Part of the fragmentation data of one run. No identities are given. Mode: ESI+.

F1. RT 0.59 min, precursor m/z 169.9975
"128.951","100"|"146.961","66"|"146.981","55"|"128.971","30"|"113.964","17"|"105.955","10"|"131.974","9"|"148.018","7"|"88.969","7"|"123.966","7"|"128.020","5"|"130.008","5"|"87.945","4"|"147.969","4"|"169.997","3"|"146.030","3"|"114.972","3"|"97.008","3"|"111.985","3"|"70.958","3"|"159.969","3"|"72.938","2"|"90.948","2"|"141.959","2"|"55.935","1"|"122.969","1"|"84.045","1"|"155.974","1"|"72.045","1"|"120.024","1"|"129.020","1"|"129.952","1"

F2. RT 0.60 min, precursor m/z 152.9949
"88.005","100"|"111.968","73"|"97.010","66"|"89.002","65"|"98.008","54"|"100.014","50"|"112.018","45"|"129.979","37"|"111.020","36"|"101.011","21"|"115.964","21"|"130.017","14"|"117.959","13"|"138.980","12"|"109.019","12"|"70.942","12"|"133.975","11"|"140.975","11"|"88.953","11"|"79.997","11"|"78.999","10"|"111.984","9"|"70.958","8"|"135.970","5"|"102.022","5"|"107.086","5"|"93.070","4"|"135.117","4"|"112.967","4"|"109.029","4"|"106.015","4"|"95.050","4"|"81.034","4"|"68.943","4"|"113.963","3"|"148.027","3"

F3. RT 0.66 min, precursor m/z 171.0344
"148.977","100"|"130.966","63"|"130.017","42"|"148.027","33"|"129.020","14"|"107.951","12"|"147.031","11"|"89.940","11"|"125.961","10"|"120.032","6"|"112.007","6"|"166.038","5"|"113.964","4"|"128.020","4"|"102.022","4"|"89.072","3"|"147.969","3"|"138.043","3"|"119.036","3"|"165.042","2"|"153.033","2"|"111.010","2"|"88.953","2"|"72.938","2"|"146.029","2"|"71.050","2"|"97.008","1"|"153.091","1"|"88.990","1"

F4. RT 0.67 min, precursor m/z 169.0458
"128.019","100"|"146.030","85"|"118.035","19"|"164.040","18"|"100.025","12"|"110.009","12"|"136.045","10"|"151.035","5"|"129.020","5"|"147.031","4"|"169.046","4"|"86.993","4"|"105.003","4"|"82.014","3"|"128.951","3"|"68.983","2"|"146.961","2"|"146.981","1"|"119.036","1"

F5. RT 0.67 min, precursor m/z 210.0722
"146.030","100"|"164.040","26"|"186.061","21"|"128.019","11"|"169.045","9"|"118.035","7"|"147.031","7"|"187.063","6"|"136.045","5"|"158.066","5"|"204.071","3"|"176.077","3"|"188.059","3"|"165.041","2"|"84.960","2"|"125.971","1"|"168.050","1"|"87.045","1"|"170.030","1"|"159.068","1"

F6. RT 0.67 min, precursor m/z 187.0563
"146.030","100"|"164.040","28"|"128.019","11"|"163.940","10"|"119.975","8"|"181.951","7"|"169.046","7"|"147.031","6"|"118.035","6"|"163.964","5"|"128.951","4"|"136.045","4"|"116.952","4"|"146.961","4"|"55.935","4"|"123.945","4"|"105.935","3"|"134.962","3"|"117.960","3"|"159.061","2"|"165.041","2"|"118.967","2"|"187.056","2"|"135.945","2"|"153.956","1"|"177.072","1"|"136.953","1"|"100.024","1"|"141.983","1"|"135.970","1"|"84.960","1"|"90.948","1"

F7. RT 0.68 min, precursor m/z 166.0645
"84.960","100"|"102.970","24"|"102.022","22"|"143.997","11"|"120.981","9"|"120.032","8"|"125.986","7"|"101.025","6"|"100.025","4"|"84.012","3"|"119.036","3"|"125.038","2"|"87.044","2"|"148.027","2"|"142.967","2"|"143.048","2"|"106.073","2"|"123.100","2"|"118.035","1"|"109.028","1"|"128.019","1"|"138.991","1"|"162.007","1"

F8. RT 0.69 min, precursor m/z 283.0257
"218.983","100"|"260.010","54"|"232.015","20"|"219.984","18"|"200.973","15"|"241.999","13"|"261.012","11"|"236.958","9"|"218.948","7"|"235.962","6"|"84.960","6"|"217.952","5"|"283.026","4"|"233.016","4"|"190.989","4"|"201.974","3"|"243.001","2"|"234.961","2"|"202.039","2"|"182.960","2"|"231.898","1"|"214.004","1"|"260.926","1"|"191.989","1"|"258.962","1"

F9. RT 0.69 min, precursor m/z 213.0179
"148.027","100"|"84.960","45"|"143.997","29"|"166.037","26"|"172.046","18"|"130.017","14"|"127.969","12"|"125.986","12"|"120.033","10"|"88.953","10"|"102.970","8"|"190.056","8"|"171.044","7"|"189.062","7"|"147.031","6"|"138.043","6"|"171.959","5"|"128.019","5"|"149.031","5"|"146.030","5"|"190.988","5"|"147.990","5"|"162.007","4"|"172.028","4"|"100.076","4"|"100.025","4"|"189.970","4"|"170.985","4"|"120.981","3"|"149.961","3"|"191.077","3"|"85.065","3"|"86.061","3"|"195.123","3"|"129.980","3"|"89.060","3"

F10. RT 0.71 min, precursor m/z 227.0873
"186.061","100"|"146.030","32"|"162.007","28"|"163.940","25"|"84.960","21"|"181.951","18"|"186.956","17"|"204.071","15"|"161.970","12"|"143.997","12"|"158.066","11"|"187.058","11"|"164.040","9"|"128.951","8"|"163.964","8"|"117.980","7"|"146.961","7"|"168.050","7"|"209.077","6"|"227.088","6"|"176.077","5"|"128.019","5"|"119.975","5"|"199.093","4"|"145.034","4"|"105.935","4"|"102.971","4"|"203.040","4"|"204.929","4"|"180.018","4"|"204.967","3"|"116.972","3"|"114.956","3"|"203.075","3"|"135.945","3"|"55.935","3"

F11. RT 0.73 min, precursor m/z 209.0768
"146.030","100"|"84.960","85"|"186.061","58"|"143.997","39"|"125.986","30"|"164.040","23"|"128.019","15"|"102.971","14"|"204.072","10"|"158.066","9"|"169.045","8"|"123.973","5"|"187.064","5"|"168.050","5"|"162.007","5"|"118.035","4"|"167.964","4"|"185.974","3"|"176.077","3"|"209.078","3"|"120.981","2"|"136.046","1"|"167.012","1"|"126.991","1"|"85.964","1"

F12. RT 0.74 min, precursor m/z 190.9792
"128.019","100"|"146.030","27"|"105.963","19"|"151.035","11"|"167.963","9"|"110.009","9"|"149.953","8"|"100.025","5"|"166.987","2"|"86.993","2"|"118.035","2"|"169.046","2"|"105.003","2"|"167.977","1"|"82.014","1"|"190.977","1"

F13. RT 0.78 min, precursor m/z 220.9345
"90.977","100"|"133.037","35"|"146.069","17"|"117.042","13"|"122.058","9"|"160.084","8"|"161.092","7"|"176.116","6"|"180.063","2"|"64.016","2"|"134.042","1"|"179.104","1"|"82.945","1"|"146.913","1"

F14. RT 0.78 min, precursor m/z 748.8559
"226.951","100"|"90.977","75"|"272.944","56"|"158.964","47"|"408.919","28"|"204.957","11"|"340.932","10"|"362.928","9"|"273.946","5"|"430.910","2"|"476.904","2"|"409.919","2"|"216.922","2"|"294.940","2"|"227.956","1"|"329.655","1"|"288.922","1"|"199.083","1"|"647.260","1"|"353.914","1"

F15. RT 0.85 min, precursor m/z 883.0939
"365.105","100"|"366.108","15"|"203.053","11"|"185.043","6"|"70.907","4"|"540.978","2"|"367.111","2"|"199.989","1"|"661.023","1"|"728.164","1"|"626.004","1"|"236.272","1"|"358.081","1"|"290.150","1"

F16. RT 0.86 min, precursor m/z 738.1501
"275.992","100"|"294.003","27"|"276.999","15"|"233.982","12"|"396.033","9"|"70.066","8"|"306.002","7"|"173.961","5"|"227.971","5"|"456.055","5"|"127.086","4"|"303.987","4"|"215.971","4"|"397.038","4"|"97.053","3"|"365.105","2"|"257.982","2"|"209.961","2"|"199.977","2"|"395.118","2"|"307.010","2"|"321.999","2"|"155.081","2"|"86.061","1"|"171.077","1"|"185.960","1"|"203.971","1"|"251.993","1"|"174.969","1"|"158.823","1"|"186.970","1"|"734.258","1"|"198.970","1"

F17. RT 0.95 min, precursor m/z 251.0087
"193.003","100"|"208.015","32"|"166.988","25"|"136.062","23"|"190.004","18"|"176.972","17"|"131.975","14"|"148.977","13"|"174.993","11"|"205.003","7"|"59.050","7"|"190.987","6"|"151.976","5"|"146.961","5"|"101.060","5"|"223.013","5"|"144.982","5"|"194.983","5"|"81.034","4"|"232.085","4"|"236.010","4"|"191.972","4"|"164.972","4"|"147.917","3"

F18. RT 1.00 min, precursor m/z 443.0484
"277.001","100"|"307.012","23"|"198.969","21"|"289.000","16"|"234.990","13"|"186.969","13"|"275.993","12"|"216.980","10"|"174.969","6"|"210.968","5"|"397.044","5"|"278.003","5"|"322.134","3"|"94.978","3"

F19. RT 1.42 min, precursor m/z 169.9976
"128.951","100"|"146.961","70"|"146.981","31"|"128.971","18"|"128.019","16"|"146.030","12"|"148.018","12"|"130.008","9"|"89.071","8"|"88.969","7"|"113.964","6"|"129.020","6"|"147.969","5"|"97.008","5"|"72.045","4"|"86.061","4"|"95.086","4"|"107.086","4"|"153.091","4"|"128.070","3"|"70.066","2"|"152.100","2"|"70.959","2"|"125.096","2"|"118.035","2"|"89.060","2"|"114.972","2"|"83.086","2"|"111.081","2"|"93.071","2"|"169.999","2"|"100.025","2"|"105.955","2"|"147.031","2"|"123.966","2"|"131.974","2"

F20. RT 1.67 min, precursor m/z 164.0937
"105.070","100"|"122.097","72"|"164.093","9"|"106.073","3"|"123.100","2"

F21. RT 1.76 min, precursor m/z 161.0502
"138.034","100"|"161.050","37"|"84.960","7"|"113.964","6"|"137.987","6"|"120.023","3"|"73.029","3"|"102.092","3"|"119.958","3"|"97.029","3"|"100.076","3"|"120.081","2"|"117.980","2"|"131.974","2"|"102.971","2"|"83.050","2"|"87.045","2"|"137.967","2"|"139.987","2"|"116.972","2"|"138.987","2"|"117.045","2"|"98.060","1"|"132.977","1"|"125.023","1"|"86.060","1"|"87.878","1"

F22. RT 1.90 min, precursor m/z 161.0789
"161.080","100"|"138.034","68"|"132.081","7"|"120.023","5"|"84.960","5"|"119.957","5"|"113.964","4"|"120.081","3"|"73.029","3"|"137.987","2"|"116.972","2"|"130.065","2"|"131.974","2"|"102.092","2"|"83.050","2"|"117.044","2"|"98.060","2"

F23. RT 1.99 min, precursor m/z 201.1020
"177.980","100"|"131.974","100"|"159.969","85"|"128.951","77"|"146.961","52"|"149.985","49"|"115.979","46"|"201.103","38"|"158.961","36"|"135.945","23"|"133.990","20"|"176.972","19"|"129.952","18"|"153.956","17"|"88.969","14"|"55.935","14"|"147.962","13"|"113.964","13"|"141.958","11"|"125.961","10"|"177.958","9"|"155.974","8"|"90.948","7"|"169.977","6"|"107.951","6"|"173.001","6"|"89.964","5"|"114.972","5"|"72.938","4"|"156.983","4"|"86.097","4"|"160.076","4"|"100.076","4"|"136.946","3"|"154.990","3"|"160.972","3"

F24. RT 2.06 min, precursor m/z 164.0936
"105.070","100"|"122.097","72"|"164.093","8"|"106.074","4"|"123.100","2"

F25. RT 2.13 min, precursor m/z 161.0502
"138.034","100"|"161.050","38"|"137.987","10"|"84.960","9"|"119.957","7"|"113.964","7"|"73.029","4"|"120.081","4"|"97.029","4"|"120.023","4"|"132.081","3"|"83.050","3"|"117.980","3"|"118.065","2"|"131.974","2"|"128.950","2"|"87.044","2"|"115.054","2"|"114.091","2"|"133.036","2"|"100.076","2"|"55.055","2"

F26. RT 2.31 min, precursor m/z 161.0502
"138.034","100"|"161.050","37"|"137.987","10"|"120.081","9"|"120.024","8"|"84.960","7"|"138.986","6"|"73.029","4"|"113.964","4"|"100.076","4"|"119.957","4"|"102.092","3"|"131.974","3"|"139.988","3"|"114.965","3"|"97.028","3"|"69.070","2"|"134.070","2"|"132.976","2"|"128.951","2"|"133.101","2"

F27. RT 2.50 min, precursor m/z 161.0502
"138.034","100"|"86.061","44"|"161.050","42"|"137.987","10"|"87.064","5"|"120.024","5"|"119.958","4"|"84.960","4"|"113.964","4"|"73.029","3"|"116.972","3"|"100.076","2"|"104.071","2"|"138.986","2"|"87.045","2"|"143.071","2"|"128.950","2"|"57.034","2"|"133.066","2"|"144.066","2"|"97.029","2"|"114.966","2"|"102.092","2"|"52.958","2"

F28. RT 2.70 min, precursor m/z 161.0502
"138.034","100"|"161.050","44"|"86.061","13"|"113.964","10"|"137.987","8"|"84.960","8"|"100.076","4"|"119.957","4"|"73.029","3"|"120.081","3"|"138.986","3"|"83.050","3"|"97.029","2"|"102.055","2"|"128.951","2"|"116.070","2"|"87.044","2"|"52.069","2"|"108.009","2"

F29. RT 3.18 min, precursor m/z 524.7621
"127.087","100"|"524.762","62"|"155.081","36"|"423.975","8"|"496.246","8"|"447.728","8"|"315.092","7"|"76.911","7"|"189.139","7"|"75.004","7"|"448.355","6"|"110.068","6"|"268.126","6"|"82.936","6"

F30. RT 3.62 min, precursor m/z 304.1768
"304.176","100"|"245.128","48"|"253.881","22"|"280.866","19"|"226.893","19"|"208.882","17"|"281.873","9"|"287.150","9"|"276.896","9"|"246.131","3"|"217.133","3"|"235.870","3"|"197.891","2"|"70.065","2"|"298.877","2"|"187.990","2"|"215.900","1"|"120.081","1"|"263.899","1"|"184.189","1"|"84.914","1"

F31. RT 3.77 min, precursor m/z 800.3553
"800.352","100"|"729.310","22"|"476.211","21"|"586.258","11"|"405.174","9"|"70.066","9"|"71.991","8"|"321.816","4"|"333.227","4"

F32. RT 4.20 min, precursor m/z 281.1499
"281.149","100"|"147.091","19"|"148.095","1"|"70.066","1"|"97.053","1"

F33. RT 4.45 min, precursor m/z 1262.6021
"1262.600","100"|"385.208","23"|"215.139","20"|"626.313","14"|"242.113","10"|"171.076","9"|"483.220","8"|"637.292","8"|"878.398","7"|"188.103","6"|"867.419","6"|"127.086","6"|"455.225","6"|"268.128","5"|"155.081","5"|"339.165","5"|"412.182","5"|"396.187","4"|"285.155","4"|"384.188","3"|"619.282","3"|"272.160","3"|"609.297","3"|"153.102","3"|"299.135","3"|"311.170","3"|"325.151","3"|"456.244","3"|"214.117","3"|"509.233","3"|"566.257","3"|"143.082","2"|"627.320","2"|"368.192","2"|"860.385","2"|"850.398","2"

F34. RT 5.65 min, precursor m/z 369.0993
"253.998","100"|"328.072","20"|"70.066","19"|"272.009","14"|"346.082","13"|"295.026","11"|"255.000","10"|"239.065","9"|"210.009","5"|"226.003","4"|"84.081","4"|"86.097","4"|"369.100","3"|"299.031","3"|"84.045","3"|"228.018","3"|"328.107","3"|"182.024","3"|"150.826","2"|"192.903","2"|"192.920","2"|"348.826","2"

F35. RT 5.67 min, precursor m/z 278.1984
"189.066","100"|"260.187","62"|"161.071","54"|"190.069","10"|"84.056","8"|"278.196","7"|"261.191","6"|"149.024","5"|"162.075","5"|"213.924","5"|"236.939","2"|"70.066","1"|"86.097","1"|"231.934","1"|"136.076","1"

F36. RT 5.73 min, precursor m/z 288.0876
"260.092","100"|"288.086","94"|"218.045","17"|"271.109","14"|"272.128","10"|"221.033","7"|"97.053","7"|"70.066","5"|"190.050","4"|"140.032","4"|"242.080","4"|"261.094","4"|"84.081","3"|"120.081","2"|"86.098","2"|"189.040","2"|"187.058","2"|"215.047","2"|"116.070","2"|"132.171","2"

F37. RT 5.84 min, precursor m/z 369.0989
"253.998","100"|"328.072","19"|"272.009","16"|"295.025","14"|"346.084","12"|"70.066","8"|"210.008","8"|"226.004","6"|"255.001","5"|"175.087","5"|"285.017","4"|"228.018","3"|"243.075","3"|"267.006","2"|"369.100","2"|"327.113","2"|"329.148","2"|"116.071","2"|"350.152","2"|"157.076","2"|"211.087","2"|"311.140","2"|"310.061","2"|"68.050","2"|"328.111","2"|"252.990","2"|"299.118","2"|"360.062","1"|"282.066","1"|"329.076","1"|"153.066","1"|"130.050","1"|"317.128","1"|"105.070","1"|"267.033","1"|"239.012","1"

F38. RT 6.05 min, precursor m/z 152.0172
"111.020","100"|"152.016","64"|"87.005","51"|"88.005","49"|"97.010","37"|"110.020","26"|"113.964","18"|"134.060","16"|"99.014","13"|"89.060","11"|"115.964","11"|"131.974","11"|"100.015","10"|"96.010","9"|"112.018","8"|"133.975","7"|"88.024","7"|"138.980","7"|"78.999","6"|"89.002","6"|"77.999","5"|"108.039","4"|"120.026","4"|"98.008","4"|"106.015","3"|"109.019","3"|"106.065","3"|"111.055","3"|"128.019","3"|"117.044","2"|"79.018","2"|"68.994","2"|"100.025","1"|"111.969","1"|"91.009","1"|"69.994","1"

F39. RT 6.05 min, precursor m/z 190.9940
"167.977","100"|"144.044","88"|"139.982","47"|"128.019","22"|"116.966","20"|"190.993","18"|"145.048","14"|"166.987","12"|"121.966","10"|"113.964","9"|"59.050","9"|"105.963","9"|"148.977","5"|"131.974","5"|"144.982","5"|"105.070","4"|"123.965","4"|"151.035","4"|"154.968","4"|"146.061","3"|"71.900","3"|"146.029","3"|"110.009","3"|"158.962","3"|"149.024","3"|"168.979","2"

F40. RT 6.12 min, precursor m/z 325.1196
"325.119","100"|"284.058","97"|"224.037","38"|"237.103","24"|"250.071","12"|"285.062","8"|"238.086","7"|"283.107","6"|"232.060","6"|"242.048","6"|"190.050","6"|"164.016","6"|"193.073","6"|"234.021","5"|"266.049","5"|"238.053","5"|"70.066","3"|"196.042","3"|"116.071","3"|"134.027","3"|"193.097","3"|"56.050","2"|"225.040","2"|"206.027","2"|"238.107","2"|"189.065","1"|"204.065","1"

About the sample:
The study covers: Maribacter ulvicola strain DSM 15366, Algoriphagus sp. PR1, Zobellia uliginosa, Labrenzia sp. 011
Extract: SPE with methanol steps (20, 50, 100%)
Medium: marine broth
Project: SPE extracts of four marine bacteria cultured in marine broth
MassIVE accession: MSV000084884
